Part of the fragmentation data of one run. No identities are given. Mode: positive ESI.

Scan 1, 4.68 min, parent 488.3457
142.9367 (12);
153.0901 (12);
161.1285 (12);
228.1815 (11);
271.2023 (26);
381.2756 (13);
428.3130 (39);
445.1560 (26);
470.3311 (19);
488.3396 (100)

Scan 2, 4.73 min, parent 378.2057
79.0517 (17);
93.0689 (10);
121.0996 (100);
149.0115 (8);
237.1466 (11);
241.1447 (14);
301.1634 (47);
302.1683 (8);
319.1512 (11);
361.2844 (10)

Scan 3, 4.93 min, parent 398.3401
81.0674 (4);
117.9235 (4);
122.1022 (4);
213.0133 (4);
221.1342 (5);
355.8604 (4);
367.0072 (6);
396.1606 (5);
396.2261 (5);
398.3413 (100)

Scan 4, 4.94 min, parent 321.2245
171.1370 (100);
172.1394 (15);
195.1140 (2);
211.0032 (3);
211.1173 (3);
216.9895 (3);
263.0977 (2);
310.6759 (2);
319.1969 (2);
321.2216 (6)

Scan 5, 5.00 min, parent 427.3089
89.0572 (3);
133.0831 (2);
171.1362 (100);
172.1399 (8);
177.1097 (2);
303.2150 (2);
409.2793 (13);
410.2869 (5);
427.3085 (3)

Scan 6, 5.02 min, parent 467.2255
133.0851 (2);
147.1144 (4);
171.1367 (100);
172.1352 (3);
221.1395 (2);
347.1847 (4);
407.2079 (3);
453.3044 (17);
467.2240 (20)

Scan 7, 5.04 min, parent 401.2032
106.0751 (58);
161.8536 (55);
207.9893 (48);
248.0214 (61);
275.1200 (70);
295.9788 (50);
329.2575 (61);
341.2006 (50);
399.2047 (89);
399.3387 (100)

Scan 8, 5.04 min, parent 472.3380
89.0570 (4);
133.0847 (4);
171.1365 (100);
172.1402 (13);
177.1097 (2);
215.1635 (2);
453.3030 (15);
454.3106 (4);
470.3300 (13)

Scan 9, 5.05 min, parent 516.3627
89.0587 (3);
133.0843 (4);
171.1365 (100);
172.1395 (10);
177.1102 (3);
497.3331 (16);
498.3329 (5);
514.3576 (24)

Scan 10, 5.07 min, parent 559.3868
89.0572 (5);
133.0842 (6);
171.1362 (100);
172.1391 (8);
177.1104 (5);
541.3588 (25);
542.3620 (9);
559.3871 (18)

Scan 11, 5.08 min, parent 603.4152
89.0586 (5);
133.0832 (4);
171.1364 (100);
172.1384 (13);
177.1122 (2);
215.1609 (2);
585.3834 (16);
586.3896 (5);
603.4130 (14)

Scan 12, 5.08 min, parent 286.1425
99.0407 (5);
109.1041 (7);
113.0227 (5);
115.0508 (17);
123.1206 (6);
143.0477 (7);
152.1467 (5);
167.0832 (6);
201.0541 (34);
286.1407 (100)

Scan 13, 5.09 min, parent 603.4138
89.0575 (6);
133.0850 (6);
171.1360 (100);
172.1395 (11);
177.1096 (3);
221.1370 (2);
585.3841 (27);
586.3869 (11);
603.4146 (20)

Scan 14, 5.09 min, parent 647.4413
89.0581 (7);
133.0832 (7);
171.1364 (100);
172.1406 (8);
177.1092 (3);
629.4087 (11);
630.4122 (4);
647.4415 (22)

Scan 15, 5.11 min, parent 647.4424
89.0588 (5);
133.0848 (10);
171.1363 (100);
172.1376 (8);
177.1118 (3);
303.2129 (3);
629.4091 (11);
630.4043 (5);
647.4425 (20)

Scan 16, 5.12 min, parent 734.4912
89.0574 (9);
133.0827 (4);
171.1366 (79);
172.1403 (7);
177.1079 (2);
343.1348 (4);
717.4173 (3);
717.4631 (9);
718.4654 (5);
734.4894 (100)

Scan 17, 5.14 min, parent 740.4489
79.0532 (6);
261.1269 (5);
343.1393 (8);
425.1710 (5);
430.1759 (6);
503.9654 (5);
579.2706 (8);
737.5054 (10);
738.6509 (5);
740.4477 (100)

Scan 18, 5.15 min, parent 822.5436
118.0621 (8);
133.0853 (11);
171.1367 (100);
172.1379 (16);
225.8141 (10);
303.2188 (7);
391.1508 (7);
741.0137 (7);
776.3576 (6);
822.5484 (50)

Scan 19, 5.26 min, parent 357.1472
95.0850 (13);
149.1351 (9);
152.1162 (11);
153.0858 (8);
297.1807 (7);
333.1892 (8);
339.2278 (8);
341.2361 (7);
355.2386 (9);
357.1504 (100)

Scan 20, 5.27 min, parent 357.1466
160.0096 (9);
169.0721 (11);
185.0236 (10);
187.0264 (11);
214.1667 (11);
225.1687 (10);
337.3080 (9);
339.2137 (10);
341.1942 (9);
357.1458 (100)

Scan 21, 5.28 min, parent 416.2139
91.0526 (3);
107.0823 (4);
119.0838 (100);
120.0857 (14);
129.0554 (3);
133.0618 (4);
135.0793 (10);
136.0814 (3);
147.0633 (3);
416.2144 (5)

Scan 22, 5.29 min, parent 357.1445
95.0820 (9);
97.0631 (8);
132.1046 (7);
161.1282 (10);
235.2069 (8);
314.1889 (13);
333.1841 (10);
355.2514 (9);
355.2841 (12);
357.1452 (100)

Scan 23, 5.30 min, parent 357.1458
105.0787 (7);
133.0283 (6);
193.1284 (9);
197.0954 (7);
313.2183 (6);
315.0795 (6);
315.1814 (14);
332.2012 (15);
355.2439 (8);
357.1470 (100)

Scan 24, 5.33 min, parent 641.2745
119.0869 (10);
199.1450 (27);
319.1734 (8);
335.1546 (8);
521.2280 (13);
521.2671 (8);
581.2687 (17);
582.2603 (14);
639.2997 (47);
641.2800 (100)

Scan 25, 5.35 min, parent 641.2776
199.1452 (13);
461.2133 (7);
519.2491 (8);
521.2425 (14);
522.2372 (6);
579.2780 (7);
581.2523 (26);
582.2622 (6);
639.2957 (26);
641.2836 (100)

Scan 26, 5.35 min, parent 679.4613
85.0623 (3);
287.1702 (3);
322.2409 (3);
335.1624 (7);
343.1309 (6);
355.1219 (4);
357.1386 (3);
652.8981 (3);
677.3019 (4);
679.4611 (100)

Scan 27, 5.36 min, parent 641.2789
199.1443 (14);
459.2292 (5);
461.2231 (3);
519.2563 (7);
521.2390 (13);
579.2651 (4);
581.2517 (11);
582.2662 (6);
639.3010 (35);
641.2778 (100)

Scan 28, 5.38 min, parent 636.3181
159.1168 (31);
199.1476 (100);
200.1481 (35);
257.1919 (53);
259.1676 (32);
497.2741 (42);
557.2980 (82);
559.2861 (63);
579.2814 (75);
634.3422 (52)

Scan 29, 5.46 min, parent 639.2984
170.1053 (11);
199.1506 (16);
313.1784 (14);
399.2140 (12);
519.3248 (12);
579.2724 (66);
581.2471 (12);
589.6943 (12);
637.2867 (11);
639.2921 (100)

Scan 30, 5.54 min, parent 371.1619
85.0973 (12);
157.0831 (9);
164.0059 (9);
189.1117 (9);
251.2037 (13);
303.1901 (6);
341.0195 (12);
346.2150 (11);
369.2091 (10);
371.1591 (100)

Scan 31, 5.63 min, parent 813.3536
252.1805 (11);
311.2028 (15);
371.1595 (11);
491.2706 (11);
694.3234 (14);
732.3489 (11);
753.3193 (17);
754.3257 (16);
811.3720 (47);
813.3561 (100)

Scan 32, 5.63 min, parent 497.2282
119.0840 (22);
175.1477 (22);
216.1113 (12);
225.1712 (11);
317.1770 (11);
326.2671 (13);
375.2133 (13);
376.3246 (14);
435.2268 (15);
495.2587 (100)

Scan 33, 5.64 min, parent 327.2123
89.0586 (3);
95.0687 (3);
149.1288 (3);
178.1133 (3);
186.0309 (3);
199.0398 (5);
214.0424 (3);
251.1954 (3);
253.1215 (3);
327.2120 (100)

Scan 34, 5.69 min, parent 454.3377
89.0580 (2);
133.0852 (4);
175.1435 (3);
199.1675 (100);
199.1972 (3);
200.1734 (21);
229.0452 (3);
437.3079 (15);
439.3211 (4);
454.3364 (5)

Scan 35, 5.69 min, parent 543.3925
89.0588 (3);
133.0832 (7);
199.1673 (100);
200.1700 (16);
331.2486 (2);
525.3657 (22);
526.3677 (7);
543.3933 (9)

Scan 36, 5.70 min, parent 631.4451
89.0573 (7);
133.0843 (8);
199.1670 (100);
200.1720 (14);
331.2426 (5);
613.4139 (14);
614.4228 (5);
631.4471 (22)

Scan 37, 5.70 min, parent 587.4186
89.0565 (4);
133.0842 (7);
199.1680 (100);
200.1705 (15);
569.3890 (15);
570.3936 (5);
571.3987 (2);
584.2731 (6);
585.2813 (2);
587.4211 (15)

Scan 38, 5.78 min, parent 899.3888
183.1087 (9);
197.1226 (10);
837.3640 (13);
838.3839 (10);
839.3769 (21);
840.3663 (11);
895.4292 (9);
896.4224 (10);
897.4068 (31);
899.3978 (100)

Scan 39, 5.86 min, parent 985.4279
363.2351 (9);
371.1520 (11);
566.2864 (8);
625.2993 (10);
865.3492 (9);
923.4235 (8);
925.4080 (15);
981.4293 (10);
983.4378 (36);
985.4276 (100)

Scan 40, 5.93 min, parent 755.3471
253.1930 (11);
254.1996 (6);
515.2616 (7);
635.3004 (9);
693.3466 (7);
695.3248 (14);
696.3281 (8);
753.3713 (14);
753.4974 (79);
755.3458 (100)

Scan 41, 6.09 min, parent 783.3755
149.0955 (11);
541.3236 (13);
661.3506 (20);
663.3539 (18);
721.3768 (16);
723.3627 (15);
779.3959 (18);
780.3929 (27);
781.4022 (89);
783.3798 (100)

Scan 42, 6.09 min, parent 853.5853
212.1512 (5);
384.7392 (5);
637.3494 (4);
736.7883 (4);
793.3940 (4);
794.3748 (6);
795.4095 (6);
849.6401 (7);
850.6556 (4);
853.5918 (100)

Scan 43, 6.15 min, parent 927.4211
365.2457 (11);
567.3246 (7);
687.3385 (8);
747.3702 (8);
805.3954 (7);
807.4020 (8);
867.3927 (25);
868.4095 (13);
925.4407 (27);
927.4233 (100)

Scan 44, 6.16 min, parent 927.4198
207.1154 (7);
385.1761 (6);
425.2678 (6);
807.3724 (6);
867.4039 (16);
924.4471 (6);
924.5756 (8);
925.4405 (32);
925.5469 (10);
927.4172 (100)

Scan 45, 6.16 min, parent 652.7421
89.0592 (41);
133.0838 (62);
144.0745 (29);
165.0879 (34);
177.1129 (54);
188.0989 (43);
495.2540 (28);
650.7616 (43);
651.0829 (75);
652.7337 (100)

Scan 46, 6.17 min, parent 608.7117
80.0542 (33);
89.0571 (71);
133.0848 (100);
144.0768 (46);
166.0905 (40);
232.0653 (30);
265.1656 (34);
549.3119 (51);
551.3012 (31);
603.0291 (32)

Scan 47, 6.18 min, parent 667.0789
89.0578 (55);
117.0883 (30);
121.0665 (26);
133.0838 (70);
177.1113 (41);
210.1156 (27);
221.1352 (39);
451.2320 (28);
665.4252 (78);
667.0787 (100)

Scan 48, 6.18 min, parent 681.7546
85.0999 (25);
89.0575 (55);
133.0841 (100);
144.0742 (31);
166.0859 (26);
495.2555 (28);
674.7488 (21);
675.0992 (28);
680.1038 (58);
681.7504 (70)

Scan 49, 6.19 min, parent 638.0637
89.0584 (59);
133.0847 (100);
177.1103 (40);
221.1370 (35);
311.1990 (27);
630.3950 (30);
632.0440 (35);
632.3801 (31);
636.4103 (30);
638.0582 (98)

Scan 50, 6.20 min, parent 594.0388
85.0987 (29);
89.0576 (100);
121.0633 (33);
133.0843 (81);
155.0940 (23);
177.1119 (72);
199.1271 (24);
247.2051 (23);
291.2284 (24);
594.0349 (42)

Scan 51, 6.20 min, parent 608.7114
85.0991 (35);
89.0577 (65);
133.0841 (100);
177.1113 (63);
188.1012 (27);
221.1366 (26);
276.1551 (24);
291.2296 (47);
606.7177 (27);
608.7117 (99)

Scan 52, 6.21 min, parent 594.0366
85.1004 (44);
87.0426 (49);
89.0584 (100);
133.0840 (90);
177.1105 (48);
188.1036 (31);
407.2054 (30);
451.2310 (28);
592.0436 (28);
594.0337 (56)

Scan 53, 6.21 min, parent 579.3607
85.0993 (29);
89.0583 (92);
121.0628 (37);
133.0836 (100);
155.0976 (29);
177.1106 (61);
188.1009 (38);
221.1361 (42);
247.2024 (27);
579.3541 (53)

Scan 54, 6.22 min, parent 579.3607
85.0999 (46);
89.0582 (100);
102.0662 (29);
127.1466 (50);
133.0838 (75);
166.0885 (41);
177.1100 (52);
188.1026 (44);
291.2316 (29);
579.3553 (71)

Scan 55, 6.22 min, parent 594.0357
89.0581 (90);
121.0619 (27);
124.0799 (22);
133.0841 (100);
144.0755 (46);
177.1107 (86);
291.2301 (29);
407.2134 (25);
592.0450 (28);
594.0271 (67)

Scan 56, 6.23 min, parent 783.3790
89.0582 (26);
133.0854 (23);
177.1091 (20);
291.2284 (10);
543.2857 (10);
723.3561 (23);
779.9598 (9);
780.0107 (8);
781.4006 (22);
783.3810 (100)

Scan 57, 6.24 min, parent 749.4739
89.0588 (27);
133.0846 (27);
177.1093 (23);
221.1364 (13);
247.1998 (13);
265.1623 (10);
407.2010 (9);
738.9606 (8);
746.9752 (99);
747.4753 (100)

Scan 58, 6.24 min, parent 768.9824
87.0421 (14);
89.0581 (39);
133.0840 (61);
177.1097 (24);
247.2054 (26);
291.2311 (18);
757.9998 (13);
766.5065 (49);
767.0059 (53);
768.9883 (100)

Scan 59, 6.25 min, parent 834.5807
89.0574 (8);
133.0851 (10);
177.1117 (3);
227.1985 (100);
228.2013 (13);
229.2059 (3);
817.5511 (7);
832.5500 (5);
833.0449 (4);
834.5806 (44)

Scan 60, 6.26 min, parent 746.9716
89.0588 (20);
133.0841 (25);
177.1111 (12);
227.1997 (100);
228.2023 (17);
729.5001 (8);
736.4797 (6);
744.4988 (19);
744.9963 (18);
746.9738 (51)

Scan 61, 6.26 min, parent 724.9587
87.0420 (12);
89.0581 (53);
133.0834 (59);
177.1114 (29);
227.1994 (70);
247.2027 (24);
265.1680 (16);
722.4829 (49);
722.9822 (27);
724.9602 (100)

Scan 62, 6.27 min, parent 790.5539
89.0579 (9);
133.0842 (7);
177.1105 (5);
227.1990 (100);
228.2029 (17);
229.2088 (2);
773.5219 (3);
788.5270 (5);
789.0167 (4);
790.5538 (52)

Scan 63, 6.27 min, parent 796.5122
133.0851 (1);
227.1985 (3);
228.1997 (2);
595.3298 (2);
792.5542 (3);
793.4790 (9);
793.9803 (5);
794.4806 (3);
794.9742 (1);
796.5129 (100)

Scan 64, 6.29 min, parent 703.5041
89.0583 (5);
133.0842 (8);
177.1098 (2);
227.1992 (100);
228.2017 (16);
507.2834 (2);
685.4744 (8);
686.4775 (3);
703.5029 (20)

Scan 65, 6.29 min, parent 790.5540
87.0428 (2);
89.0578 (5);
133.0841 (13);
177.1089 (5);
227.1989 (100);
228.2032 (18);
773.5273 (7);
788.5208 (6);
789.0228 (3);
790.5546 (55)

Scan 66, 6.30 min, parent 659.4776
89.0582 (6);
133.0839 (7);
177.1109 (2);
227.1992 (100);
228.2022 (14);
463.2515 (2);
641.4465 (11);
642.4501 (3);
659.4777 (18)

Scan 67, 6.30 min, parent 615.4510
89.0583 (6);
133.0843 (6);
177.1095 (4);
227.1988 (100);
228.2026 (15);
419.2270 (2);
597.4220 (14);
598.4231 (5);
615.4488 (14)

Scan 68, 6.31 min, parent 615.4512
89.0583 (5);
133.0846 (5);
177.1097 (3);
227.1989 (100);
228.2020 (15);
597.4213 (20);
598.4239 (7);
615.4509 (21)

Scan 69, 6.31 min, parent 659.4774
89.0582 (7);
133.0837 (6);
177.1105 (3);
227.1991 (100);
228.2025 (17);
229.2054 (3);
641.4469 (10);
642.4530 (4);
659.4785 (19)

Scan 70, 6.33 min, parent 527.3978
89.0587 (4);
133.0844 (4);
177.1102 (2);
227.1988 (100);
228.2028 (16);
509.3684 (17);
510.3715 (5);
527.3979 (5)

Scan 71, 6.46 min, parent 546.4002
89.0574 (20);
121.0617 (12);
133.0855 (37);
231.2067 (19);
247.2042 (35);
291.2286 (41);
471.2897 (22);
529.3711 (99);
530.3757 (29);
546.4033 (100)

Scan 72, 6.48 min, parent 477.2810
307.1076 (4);
308.1125 (4);
363.1643 (4);
391.1835 (2);
419.2359 (4);
419.2776 (4);
420.2351 (3);
474.3177 (3);
475.3058 (3);
477.2815 (100)

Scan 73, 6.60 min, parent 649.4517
133.0868 (10);
329.2485 (8);
389.2628 (5);
469.3442 (5);
531.2881 (11);
591.3259 (12);
629.5062 (6);
633.0175 (5);
647.4841 (6);
649.4558 (100)

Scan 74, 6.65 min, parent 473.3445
83.0816 (3);
123.1135 (6);
217.8959 (3);
231.2093 (13);
277.2129 (3);
363.1708 (4);
387.1385 (4);
438.3435 (3);
471.3237 (3);
473.3443 (100)

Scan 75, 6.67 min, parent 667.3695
367.2635 (9);
427.2816 (14);
487.3062 (13);
547.3251 (15);
605.3665 (12);
607.3531 (38);
608.3459 (12);
665.3471 (12);
665.3889 (24);
667.3675 (100)

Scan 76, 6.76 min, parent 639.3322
87.0420 (40);
133.0870 (30);
171.1148 (31);
257.2266 (79);
517.3462 (34);
519.2891 (36);
577.3352 (34);
579.3106 (40);
580.3136 (32);
637.3539 (100)

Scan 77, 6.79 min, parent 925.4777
505.3285 (8);
625.3674 (20);
685.3975 (12);
743.4226 (7);
745.4003 (11);
805.4250 (15);
865.4547 (20);
866.4635 (8);
923.4944 (36);
925.4847 (100)

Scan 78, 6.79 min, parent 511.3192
89.0577 (11);
117.0881 (13);
215.1424 (10);
227.1996 (37);
255.2295 (39);
256.2306 (9);
508.8336 (8);
509.2141 (8);
509.3010 (23);
511.3117 (100)

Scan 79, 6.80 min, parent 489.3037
89.0568 (8);
95.0810 (10);
233.2244 (15);
255.2317 (47);
256.2335 (16);
293.2456 (10);
351.2875 (7);
369.6647 (7);
487.3583 (65);
489.3032 (100)

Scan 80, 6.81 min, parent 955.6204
177.1071 (3);
183.1140 (4);
199.1567 (4);
255.2294 (8);
277.1910 (4);
951.6733 (11);
952.5922 (8);
953.4800 (6);
953.5411 (6);
955.6243 (100)

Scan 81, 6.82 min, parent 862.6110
89.0570 (12);
177.1107 (9);
255.0897 (2);
255.2304 (100);
256.2330 (14);
745.9006 (2);
812.4796 (3);
836.8138 (2);
845.5918 (3);
862.6102 (38)

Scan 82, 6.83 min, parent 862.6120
89.0573 (7);
131.0697 (2);
133.0833 (7);
255.2306 (100);
256.2336 (18);
639.3525 (6);
859.4835 (2);
860.5123 (2);
862.6108 (57)

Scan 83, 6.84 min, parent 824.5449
89.0591 (1);
255.2255 (2);
256.2340 (2);
595.3287 (3);
703.3625 (1);
763.3798 (1);
820.5868 (3);
824.5433 (100)

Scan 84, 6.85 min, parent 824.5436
255.2321 (3);
256.2332 (4);
595.3292 (2);
820.5059 (2);
821.6017 (1);
824.5439 (100)

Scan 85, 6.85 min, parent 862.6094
89.0592 (7);
133.0811 (9);
177.1087 (4);
221.1333 (4);
255.2305 (100);
256.2339 (22);
257.2326 (4);
845.6169 (5);
859.5179 (9);
862.6098 (41)

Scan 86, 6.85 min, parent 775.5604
89.0590 (5);
133.0833 (12);
177.1107 (4);
255.2307 (100);
256.2334 (21);
257.2337 (3);
299.2602 (2);
757.5289 (6);
771.4545 (2);
775.5641 (26)

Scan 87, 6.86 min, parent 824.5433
339.3206 (1);
506.3690 (1);
595.3297 (2);
596.3281 (2);
820.6193 (3);
821.5470 (1);
822.4713 (1);
822.8063 (1);
824.5444 (100)

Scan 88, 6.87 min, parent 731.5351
89.0579 (8);
133.0837 (5);
177.1124 (3);
255.2307 (100);
256.2346 (17);
713.5090 (8);
714.5157 (4);
731.5358 (36)

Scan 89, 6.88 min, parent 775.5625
89.0587 (10);
133.0833 (8);
177.1094 (4);
255.2300 (100);
256.2339 (16);
757.5285 (6);
758.5421 (4);
775.5604 (17)

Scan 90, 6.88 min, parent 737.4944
735.4885 (100);
737.4949 (10)

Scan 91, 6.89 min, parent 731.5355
89.0587 (6);
133.0835 (8);
177.1088 (4);
255.2306 (100);
256.2331 (23);
713.5056 (6);
714.5099 (3);
731.5364 (16)

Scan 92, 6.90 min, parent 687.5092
89.0580 (5);
133.0842 (5);
255.2304 (100);
256.2337 (15);
463.2538 (2);
669.4771 (13);
670.4877 (4);
687.5085 (26)

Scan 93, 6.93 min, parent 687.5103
89.0581 (5);
133.0849 (6);
255.2294 (100);
256.2356 (17);
257.2353 (3);
299.2519 (2);
309.1877 (4);
625.4693 (3);
669.4810 (15);
687.5064 (25)

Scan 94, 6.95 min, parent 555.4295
133.0837 (4);
255.2303 (100);
256.2345 (17);
537.3985 (12);
538.4045 (6);
555.4274 (5)

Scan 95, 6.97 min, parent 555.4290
89.0573 (3);
133.0844 (4);
177.1087 (2);
255.2304 (100);
256.2339 (17);
257.2332 (2);
537.3969 (16);
538.4029 (5);
553.3350 (2);
555.4271 (7)

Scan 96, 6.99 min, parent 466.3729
89.0574 (2);
255.2303 (100);
256.2019 (2);
256.2351 (10);
449.3495 (15);
450.3542 (3);
466.3695 (3)

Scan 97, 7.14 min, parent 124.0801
79.0509 (100);
107.0583 (79);
113.9628 (96)

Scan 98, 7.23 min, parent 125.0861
83.0516 (22);
125.0827 (100)

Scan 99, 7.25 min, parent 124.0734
79.0527 (100)

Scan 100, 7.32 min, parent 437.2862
89.0577 (7);
98.9824 (62);
116.9932 (9);
133.0738 (9);
135.1137 (6);
379.2554 (6);
426.7200 (7);
435.3051 (16);
435.3627 (6);
437.2826 (100)

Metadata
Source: Homo sapiens
Mass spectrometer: maXis
Study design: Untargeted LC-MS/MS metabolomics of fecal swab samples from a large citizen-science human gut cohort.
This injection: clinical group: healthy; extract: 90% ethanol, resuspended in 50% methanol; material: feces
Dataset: AmericanGut3K dataset
Accession: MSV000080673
